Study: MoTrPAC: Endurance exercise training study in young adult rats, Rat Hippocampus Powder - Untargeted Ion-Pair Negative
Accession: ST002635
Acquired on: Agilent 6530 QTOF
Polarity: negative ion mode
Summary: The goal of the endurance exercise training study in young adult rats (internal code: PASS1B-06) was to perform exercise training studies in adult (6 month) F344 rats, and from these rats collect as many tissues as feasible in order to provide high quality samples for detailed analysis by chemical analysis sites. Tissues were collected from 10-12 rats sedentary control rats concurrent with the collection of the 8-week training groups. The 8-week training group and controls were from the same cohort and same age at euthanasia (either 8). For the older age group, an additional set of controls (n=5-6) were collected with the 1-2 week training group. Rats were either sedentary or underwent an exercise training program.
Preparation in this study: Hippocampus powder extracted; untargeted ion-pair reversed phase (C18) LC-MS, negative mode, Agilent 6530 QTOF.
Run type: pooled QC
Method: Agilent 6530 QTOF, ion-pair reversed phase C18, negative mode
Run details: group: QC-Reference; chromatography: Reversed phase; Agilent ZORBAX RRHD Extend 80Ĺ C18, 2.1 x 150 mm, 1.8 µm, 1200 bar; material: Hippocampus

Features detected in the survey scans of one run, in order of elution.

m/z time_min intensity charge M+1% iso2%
927.012 14.42 6.4e2 - - -
1054.017 14.44 1.4e3 - - -
1122.015 14.44 1.2e3 - - -
892.983 14.44 1.0e3 - - -
1003.004 14.44 9.1e2 - - -
1144.027 14.45 2.0e3 1 67 75
1065.006 14.45 1.6e3 - - -
379.148 14.45 1.6e3 - - -
1098.045 14.45 1.5e3 - - -
1184.037 14.45 1.5e3 - - -
1070.028 14.45 1.3e3 - - -
1141.031 14.45 1.3e3 - - -
702.257 14.45 1.2e3 - - -
936.019 14.45 1.2e3 - - -
574.298 14.45 1.2e3 - - -
1083.033 14.45 1.1e3 - - -
1033.023 14.45 9.9e2 - - -
970.998 14.45 8.3e2 - - -
946.029 14.45 8.3e2 - - -
1041.033 14.47 2.1e3 - - -
1102.041 14.47 1.5e3 - - -
1154.052 14.47 1.5e3 - - -
1072.039 14.47 1.4e3 - - -
996.031 14.47 1.3e3 - - -
1125.039 14.47 1.3e3 - - -
974.029 14.47 9.9e2 - - -
914.016 14.47 9.4e2 - - -
468.105 14.47 8.6e2 - - -
558.293 14.47 8.1e2 - - -
904.023 14.47 6.5e2 - - -
1118.039 14.49 1.6e3 - - -
1106.044 14.49 1.4e3 - - -
1128.045 14.49 1.4e3 - - -
1182.048 14.49 1.4e3 - - -
1010.032 14.49 1.3e3 - - -
1024.023 14.49 1.2e3 - - -
954.032 14.49 1.1e3 - - -
1091.031 14.49 1.1e3 - - -
1055.030 14.49 1.0e3 - - -
1089.013 14.49 1.0e3 - - -
976.035 14.49 9.8e2 - - -
481.301 14.49 9.7e2 - - -
1151.030 14.49 9.6e2 - - -
1069.027 14.49 9.5e2 - - -
932.013 14.49 8.5e2 - - -
888.999 14.49 8.0e2 - - -
965.006 14.49 7.8e2 - - -
938.022 14.49 7.6e2 - - -
1038.032 14.50 2.1e3 1 55 -
1142.041 14.50 1.6e3 - - -
1170.052 14.50 1.5e3 - - -
1044.038 14.50 1.5e3 - - -
1066.036 14.50 1.5e3 - - -
1008.023 14.50 1.4e3 - - -
1178.051 14.50 1.4e3 - - -
1138.039 14.50 1.4e3 - - -
1189.037 14.50 1.3e3 1 102 97
970.032 14.50 1.3e3 - - -
1054.049 14.50 1.3e3 - - -
1187.049 14.50 1.2e3 - - -
1149.045 14.50 1.1e3 - - -
1153.056 14.50 1.1e3 - - -
1081.043 14.50 1.0e3 - - -
956.041 14.50 9.4e2 - - -
910.030 14.50 9.0e2 - - -
968.025 14.50 8.2e2 - - -
944.030 14.50 7.9e2 - - -
472.260 14.50 7.7e2 - - -
528.473 14.50 7.0e2 - - -
1015.031 14.50 6.9e2 - - -
656.829 14.52 2.2e3 - - -
1158.048 14.52 1.8e3 - - -
1104.040 14.52 1.8e3 - - -
1184.058 14.52 1.6e3 - - -
1156.043 14.52 1.5e3 - - -
1120.047 14.52 1.5e3 - - -
467.286 14.52 1.5e3 - - -
1126.040 14.52 1.3e3 - - -
1048.036 14.52 1.3e3 - - -
1097.040 14.52 1.2e3 - - -
1094.047 14.52 1.2e3 - - -
1177.048 14.52 1.1e3 - - -
988.032 14.52 1.1e3 - - -
994.023 14.52 1.1e3 - - -
1000.026 14.52 1.1e3 - - -
1117.041 14.52 1.1e3 - - -
948.038 14.52 1.0e3 - - -
1057.033 14.52 9.9e2 - - -
918.012 14.52 8.7e2 - - -
1123.010 14.54 1.9e3 - - -
1150.058 14.54 1.8e3 - - -
468.284 14.54 1.8e3 - - -
130.945 14.54 1.7e3 - - -
1180.052 14.54 1.7e3 1 48 -
1100.044 14.54 1.7e3 - - -
953.041 14.54 1.6e3 - - -
1082.036 14.54 1.6e3 - - -
1084.049 14.54 1.4e3 - - -
1135.045 14.54 1.2e3 - - -
486.876 14.54 1.2e3 - - -
